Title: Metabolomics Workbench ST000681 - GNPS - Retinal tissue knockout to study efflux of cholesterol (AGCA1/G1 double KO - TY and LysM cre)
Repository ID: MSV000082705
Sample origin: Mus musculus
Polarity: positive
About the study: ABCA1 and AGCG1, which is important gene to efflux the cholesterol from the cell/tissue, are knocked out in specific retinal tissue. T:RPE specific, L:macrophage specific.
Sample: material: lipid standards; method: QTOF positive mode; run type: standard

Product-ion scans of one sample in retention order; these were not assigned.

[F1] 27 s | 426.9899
{"ions": [[101.062,0.18],[128.953,0.33],[145.048,0.11],[149.019,0.09],[161.098,0.09],[163.074,1.00],[173.082,0.10],[180.084,0.11],[187.001,0.10],[217.104,0.35],[220.967,0.13],[225.088,0.19],[225.109,0.28],[241.110,0.13],[241.142,0.39],[258.958,0.11],[259.110,0.17],[259.154,0.48],[262.983,0.34],[284.081,0.12],[284.132,0.44],[284.148,0.18],[289.107,0.09],[301.140,0.80],[307.116,0.50],[307.162,0.28],[307.226,0.09],[325.122,0.13],[343.157,0.13],[344.987,0.53],[360.122,0.14],[360.193,0.37],[360.211,0.77],[360.235,0.48],[423.189,0.19],[423.218,0.48]]}

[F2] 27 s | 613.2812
{"ions": [[262.986,0.06],[301.140,1.00],[307.117,0.04],[335.125,0.06],[335.138,0.03],[344.986,0.10],[360.198,0.11],[360.236,0.04],[427.166,0.06],[427.293,0.03],[579.287,0.06],[579.375,0.04]]}

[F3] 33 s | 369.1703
{"ions": [[59.055,0.27],[59.067,0.11],[88.113,0.11],[101.062,0.18],[102.070,0.23],[128.955,0.06],[133.094,0.10],[137.092,0.13],[145.100,0.17],[159.061,0.14],[159.098,0.11],[160.077,0.04],[189.170,0.35],[203.181,0.16],[213.088,0.16],[231.172,0.26],[231.188,0.09],[249.108,0.31],[249.185,1.00],[352.240,0.42],[369.173,0.49]]}

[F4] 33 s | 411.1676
{"ions": [[122.069,0.03],[147.067,0.05],[149.068,0.03],[231.182,0.03],[249.184,0.06],[268.126,0.11],[269.133,0.09],[352.258,0.04],[369.188,0.03],[369.228,0.03],[369.266,0.05],[389.186,1.00],[406.205,0.09],[406.228,0.04],[406.347,0.08],[411.167,0.85]]}

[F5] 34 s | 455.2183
{"ions": [[69.047,0.08],[389.187,0.24],[406.207,0.04],[411.166,0.28],[411.303,0.03],[425.136,1.00],[455.216,0.06]]}

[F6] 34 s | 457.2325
{"ions": [[71.062,0.19],[389.193,0.18],[406.205,0.05],[411.166,0.25],[425.137,1.00],[425.275,0.03],[455.199,0.03],[455.229,0.08],[457.234,0.05]]}

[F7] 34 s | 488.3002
{"ions": [[74.098,0.04],[102.129,0.13],[387.180,0.04],[389.189,0.04],[406.218,0.03],[411.166,0.10],[411.274,0.03],[425.134,0.22],[457.238,0.06],[474.277,1.00],[486.279,0.13],[486.299,0.05],[488.304,0.17]]}

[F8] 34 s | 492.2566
{"ions": [[389.178,0.04],[411.156,0.05],[411.180,0.06],[425.135,0.27],[455.225,0.04],[474.274,1.00],[475.291,0.04],[486.278,0.10],[486.303,0.11],[488.295,0.19],[488.384,0.03]]}

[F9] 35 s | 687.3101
{"ions": [[363.164,0.03],[409.161,1.00],[410.169,0.04],[411.167,0.05],[425.134,0.13],[474.272,0.52],[475.300,0.04],[486.286,0.12],[488.300,0.11],[687.305,0.05]]}

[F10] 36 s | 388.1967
{"ions": [[105.070,0.11],[106.074,0.06],[121.064,0.03],[150.112,0.04],[274.270,0.03],[318.300,1.00]]}

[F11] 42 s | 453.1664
{"ions": [[149.058,0.13],[315.121,0.19],[332.149,0.06],[332.212,0.03],[373.180,0.20],[373.220,0.79],[453.170,1.00]]}

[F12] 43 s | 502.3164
{"ions": [[88.113,0.43],[315.126,0.04],[373.183,0.05],[373.221,0.19],[415.220,0.03],[453.168,0.72],[485.357,0.03],[502.315,1.00]]}
